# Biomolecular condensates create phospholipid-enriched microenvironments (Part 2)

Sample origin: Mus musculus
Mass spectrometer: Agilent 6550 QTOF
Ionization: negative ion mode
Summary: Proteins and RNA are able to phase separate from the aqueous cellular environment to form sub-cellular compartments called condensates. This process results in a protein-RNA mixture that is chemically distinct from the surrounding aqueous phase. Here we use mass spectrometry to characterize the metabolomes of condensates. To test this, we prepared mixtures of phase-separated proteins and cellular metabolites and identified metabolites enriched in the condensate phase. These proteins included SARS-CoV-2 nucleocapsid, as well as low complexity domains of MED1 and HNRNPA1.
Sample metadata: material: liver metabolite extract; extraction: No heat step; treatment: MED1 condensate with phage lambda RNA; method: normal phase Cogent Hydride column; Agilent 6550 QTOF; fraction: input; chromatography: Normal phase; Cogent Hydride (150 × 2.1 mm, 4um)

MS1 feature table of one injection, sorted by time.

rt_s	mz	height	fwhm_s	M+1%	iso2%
1557	299.991	8.7e3	14	-	-
1558	335.047	3.7e4	57	-	-
1558	193.017	2.0e4	27	-	-
1558	311.970	1.0e4	16	-	-
1559	179.000	4.6e4	68	-	-
1559	210.988	1.5e4	21	-	-
1559	325.985	8.3e3	14	-	-
1561	163.988	2.7e4	52	-	-
1561	156.003	6.5e3	9	-	-
1562	253.999	1.2e4	16	-	-
1562	103.004	7.9e3	10	-	-
1563	357.029	1.1e4	14	-	-
1563	225.004	1.0e4	18	-	-
1563	269.011	8.2e3	11	-	-
1563	369.992	6.9e3	9	-	-
1564	297.006	3.2e4	23	-	-
1564	649.119	8.4e3	6	-	-
1564	293.018	6.2e3	5	-	-
1565	296.009	3.5e4	20	-	-
1565	252.999	3.2e4	30	-	-
1565	605.156	3.0e4	12	24	-
1565	295.011	2.0e4	22	-	-
1565	627.138	1.9e4	13	-	-
1565	265.024	1.1e4	8	-	-
1565	405.095	6.7e3	5	-	-
1565	355.976	6.2e3	7	-	-
1566	339.019	1.6e4	15	-	-
1566	254.994	1.2e4	17	-	-
1566	182.965	9.6e3	12	-	-
1566	338.022	7.3e3	7	-	-
1566	323.003	7.1e3	8	-	-
1566	294.015	6.8e3	8	-	-
1566	337.018	5.6e3	6	-	-
1567	354.032	2.6e4	14	-	-
1567	341.011	2.0e4	18	-	-
1567	222.011	1.9e4	21	-	-
1567	353.034	1.6e4	13	-	-
1567	268.015	1.1e4	13	-	-
1567	322.005	9.4e3	8	-	-
1567	298.006	8.3e3	8	-	-
1567	366.013	6.1e3	5	-	-
1567	270.999	5.9e3	5	-	-
1567	384.018	4.6e3	4	-	-
1568	208.992	3.2e4	35	-	-
1568	252.003	2.8e4	24	-	-
1568	355.028	2.0e4	14	-	-
1568	151.021	1.8e4	13	-	-
1568	150.024	1.2e4	12	-	-
1568	251.006	1.2e4	16	-	-
1568	373.003	8.9e3	6	-	-
1568	206.999	8.3e3	12	-	-
1568	352.036	7.5e3	5	-	-
1568	308.037	7.2e3	8	-	-
1568	303.056	6.9e3	6	-	-
1568	288.034	6.8e3	6	-	-
1568	321.008	6.4e3	6	-	-
1568	259.000	5.8e3	6	-	-
1569	148.028	4.4e4	10	-	-
1569	310.025	4.3e4	17	-	-
1569	311.021	3.8e4	17	21	-
1569	309.028	2.6e4	18	-	-
1569	304.052	2.6e4	8	-	-
1569	351.023	2.2e4	7	-	-
1569	207.995	2.2e4	29	-	-
1569	163.041	2.1e4	12	-	-
1569	238.037	1.8e4	10	-	-
1569	621.130	1.5e4	6	-	-
1569	259.049	1.5e4	7	-	-
1569	239.032	1.4e4	9	-	-
1569	162.044	1.4e4	14	-	-
1569	643.112	1.3e4	5	-	-
1569	147.031	1.2e4	10	-	-
1569	277.999	9.1e3	8	-	-
1569	231.051	8.7e3	6	-	-
1569	133.010	8.2e3	10	-	-
1569	278.995	7.4e3	10	-	-
1569	280.046	7.3e3	5	-	-
1569	117.019	6.6e3	7	-	-
1569	275.058	6.6e3	5	-	-
1569	190.039	5.5e3	6	-	-
1569	188.039	5.5e3	4	-	-
1569	230.988	5.5e3	7	-	-
1569	299.004	5.2e3	4	-	-
1569	113.989	4.8e3	4	-	-
1569	144.033	4.5e3	4	-	-
1570	131.014	4.4e4	11	-	-
1570	174.024	4.3e4	9	-	-
1570	267.014	4.2e4	18	-	-
1570	193.029	3.7e4	7	-	-
1570	130.017	3.7e4	10	-	-
1570	266.018	3.5e4	18	-	-
1570	195.027	3.1e4	9	-	-
1570	194.031	2.9e4	11	-	-
1570	233.045	2.7e4	11	24	-
1570	42.002	2.7e4	31	-	-
1570	223.008	2.6e4	30	-	-
1570	232.048	2.4e4	13	-	-
1570	173.027	2.2e4	9	-	-
1570	237.038	1.9e4	8	-	-
1570	177.012	1.4e4	12	-	-
1570	176.021	1.4e4	8	-	-
1570	191.036	1.3e4	10	-	-
1570	129.021	1.1e4	9	-	-
1570	118.037	1.0e4	9	-	-
1570	659.085	9.1e3	5	-	-
1570	277.051	8.9e3	5	-	-
1570	276.055	8.5e3	7	-	-
1570	172.029	8.3e3	8	-	-
1570	132.014	7.3e3	6	-	-
1570	107.019	5.2e3	6	-	-
1570	408.993	5.0e3	6	-	-
1571	192.034	2.5e4	8	-	-
1571	103.024	1.9e4	17	-	-
1571	236.042	1.8e4	7	-	-
1571	388.979	1.2e4	5	-	-
1571	215.042	9.4e3	7	-	-
1571	697.042	4.9e3	4	-	-
1571	243.990	4.6e3	9	-	-
1573	73.029	4.9e3	7	-	-
1574	128.997	6.0e3	12	-	-
1575	228.136	4.4e4	4	-	-
1575	354.944	4.4e4	4	-	-
1575	452.921	3.9e4	4	-	-
1575	744.852	3.8e4	4	-	-
1575	550.897	2.8e4	4	-	-
1575	648.874	2.3e4	5	-	-
1575	436.978	2.1e4	6	39	53
1575	238.995	1.4e4	6	-	-
1575	336.972	1.3e4	5	-	-
1575	434.948	1.2e4	7	-	-
1575	894.835	8.7e3	6	-	-
1575	532.926	8.6e3	5	-	-
1575	171.008	8.4e3	9	-	-
1575	630.901	7.2e3	4	-	-
1576	502.928	2.3e4	13	-	-
1576	61.017	1.9e4	79	-	-
1576	600.905	1.5e4	12	-	-
1576	142.976	1.2e4	7	-	-
1576	796.858	1.1e4	6	-	-
1576	504.927	7.1e3	10	-	-
1576	798.857	6.9e3	6	-	-
1576	700.881	5.9e3	8	-	-
1577	698.882	1.4e4	10	-	-
1579	42.002	2.6e4	156	-	-
1579	848.864	6.4e3	4	-	-
1580	164.042	2.1e4	111	-	-
1580	179.001	1.4e4	47	-	-
1580	44.997	1.3e4	35	-	-
1580	406.950	8.7e3	14	-	-
1580	178.006	6.9e3	9	-	-
1580	832.891	4.8e3	5	-	-
1581	404.951	3.3e4	17	-	-
1581	103.024	2.3e4	107	-	-
1581	772.952	1.3e4	9	-	-
1581	163.989	7.3e3	10	-	-
1581	486.956	5.2e3	7	-	-
1581	810.908	5.1e3	6	-	-
1581	73.029	4.8e3	5	-	-
1582	162.043	1.9e4	91	-	-
1582	222.013	1.2e4	5	-	-
1582	164.986	1.2e4	41	-	-
1582	408.993	7.5e3	13	-	-
1582	115.041	6.5e3	8	-	-
1583	223.011	1.6e4	100	-	-
1583	190.038	9.1e3	39	-	-
1583	118.036	7.2e3	9	-	-
1583	107.019	7.0e3	8	-	-
1583	161.047	6.9e3	8	-	-
1583	101.004	5.5e3	6	-	-
1583	203.035	5.4e3	6	-	-
1584	734.997	1.6e4	14	-	-
1584	147.031	1.5e4	90	-	-
1584	343.055	1.0e4	18	-	-
1584	201.024	8.3e3	13	-	-
1584	177.056	7.4e3	13	-	-
1584	144.033	6.9e3	12	-	-
1584	774.952	5.0e3	7	-	-
1585	279.049	1.4e4	70	-	-
1585	388.980	1.1e4	19	-	-
1585	756.979	7.2e3	10	-	-
1585	328.054	6.2e3	9	-	-
1586	697.041	2.6e4	24	27	29
1586	235.021	1.4e4	11	-	-
1586	1027.087	8.0e3	10	-	-
1586	286.041	7.3e3	8	-	-
1587	320.061	1.0e4	27	-	-
1587	1035.993	9.9e3	21	-	-
1587	719.023	8.7e3	16	-	-
1590	130.994	2.3e4	16	-	-
1590	323.004	1.1e4	41	-	-
1590	160.936	8.9e3	14	-	-
1590	188.023	6.7e3	12	-	-
1590	92.996	6.7e3	13	-	-
1591	661.085	1.0e4	30	-	-
1591	278.051	8.5e3	19	-	-
1591	357.036	7.7e3	9	-	-
1591	278.996	7.4e3	17	-	-
1591	268.014	6.9e3	15	-	-
1592	989.130	1.5e4	40	-	-
1592	358.996	8.8e3	42	-	-
